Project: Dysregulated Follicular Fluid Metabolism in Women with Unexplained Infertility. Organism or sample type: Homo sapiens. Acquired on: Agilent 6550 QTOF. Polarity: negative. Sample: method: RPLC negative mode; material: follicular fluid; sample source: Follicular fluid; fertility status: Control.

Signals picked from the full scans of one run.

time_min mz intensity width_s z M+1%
4.89 240.9879 6.0e2 45 - -
4.89 411.0004 5.6e2 9 - -
4.91 179.8391 8.1e2 28 - -
4.91 336.9889 7.6e2 11 - -
4.91 401.1947 7.1e2 30 - -
4.91 328.9890 5.6e2 6 - -
4.91 236.1023 5.4e2 6 - -
4.91 236.9944 5.3e2 24 - -
4.91 444.9950 5.0e2 11 - -
4.91 449.0029 4.8e2 8 - -
4.91 398.9938 4.8e2 14 - -
4.91 316.8743 3.1e2 6 - -
4.92 220.9818 7.0e2 41 - -
4.92 242.9791 5.9e2 10 - -
4.92 405.0010 5.4e2 5 - -
4.92 194.0821 4.7e2 9 - -
4.92 206.9860 3.9e2 31 - -
4.94 216.9886 7.6e2 39 - -
4.94 314.9847 6.9e2 33 - -
4.94 208.9054 4.5e2 11 - -
4.98 254.9842 9.2e2 16 - -
4.98 142.9904 5.8e2 11 - -
4.98 112.9838 5.4e2 15 - -
4.98 246.9889 5.3e2 10 - -
4.98 426.9981 5.1e2 14 - -
4.98 311.8791 4.9e2 38 - -
4.98 199.9516 3.9e2 21 - -
4.98 209.8309 3.8e2 23 - -
4.98 229.1427 3.8e2 12 - -
4.98 479.0018 3.1e2 10 - -
5.01 185.8721 2.3e3 132 - -
5.01 298.9869 8.0e2 44 - -
5.01 318.9932 7.7e2 9 - -
5.01 399.1781 6.4e2 11 - -
5.01 350.9849 5.6e2 13 - -
5.01 402.9963 5.5e2 12 - -
5.01 310.9903 5.4e2 7 - -
5.01 220.1450 4.8e2 28 - -
5.01 143.8654 4.7e2 14 - -
5.01 460.9937 4.2e2 10 - -
5.01 253.8239 4.1e2 25 - -
5.01 313.8772 3.8e2 28 - -
5.01 479.2255 3.4e2 14 - -
5.03 525.2649 8.7e2 26 - -
5.03 141.8671 7.7e2 30 - -
5.03 380.9889 6.5e2 13 - -
5.03 122.8921 6.5e2 49 - -
5.03 392.9851 6.2e2 11 - -
5.03 217.8484 6.0e2 33 - -
5.03 364.9943 5.8e2 12 - -
5.03 110.9063 5.3e2 11 - -
5.03 249.1104 3.7e2 19 - -
5.05 132.8780 1.6e3 5 - -
5.05 387.1767 9.3e2 12 - -
5.05 372.9947 6.6e2 11 - -
5.05 344.9841 6.1e2 12 - -
5.05 290.9889 6.0e2 5 - -
5.05 416.9935 5.9e2 11 - -
5.05 248.9896 5.8e2 10 - -
5.05 225.8408 5.7e2 12 - -
5.05 451.0006 5.7e2 10 - -
5.05 130.9210 5.4e2 9 - -
5.05 226.9938 4.5e2 10 - -
5.05 256.7673 4.3e2 18 - -
5.05 263.8490 3.8e2 43 - -
5.05 407.8966 3.7e2 14 - -
5.05 210.9273 3.1e2 14 - -
5.06 330.9819 9.5e2 22 - -
5.06 300.9921 8.8e2 30 - -
5.06 322.9908 8.3e2 16 - -
5.06 481.2387 5.9e2 38 - -
5.06 312.9880 5.8e2 18 - -
5.06 224.9969 5.0e2 8 - -
5.06 396.1203 4.4e2 16 - -
5.06 276.9872 4.2e2 9 - -
5.06 178.8326 3.5e2 8 - -
5.06 469.0241 3.5e2 11 - -
5.08 334.9926 9.3e2 19 - -
5.08 175.8365 8.1e2 80 - -
5.08 399.0036 7.5e2 13 - -
5.08 376.9889 6.7e2 10 - -
5.08 368.9937 6.2e2 10 - -
5.08 155.9081 5.4e2 41 - -
5.08 140.9482 5.1e2 11 - -
5.08 505.0028 4.0e2 11 - -
5.10 136.8886 2.4e3 179 - -
5.10 259.8125 1.7e3 130 - -
5.10 132.8673 1.4e3 8 - -
5.10 209.1512 1.1e3 25 - -
5.10 173.8389 9.4e2 121 - -
5.10 443.1030 5.7e2 11 - -
5.10 182.9863 5.5e2 11 - -
5.10 236.0974 5.3e2 22 - -
5.10 465.0147 4.0e2 18 - -
5.11 132.8843 1.6e3 8 - -
5.11 280.9838 1.0e3 25 - -
5.11 292.9829 9.2e2 43 - -
5.11 192.9875 9.0e2 24 - -
5.11 174.9198 8.0e2 22 - -
5.11 210.8967 6.6e2 67 - -
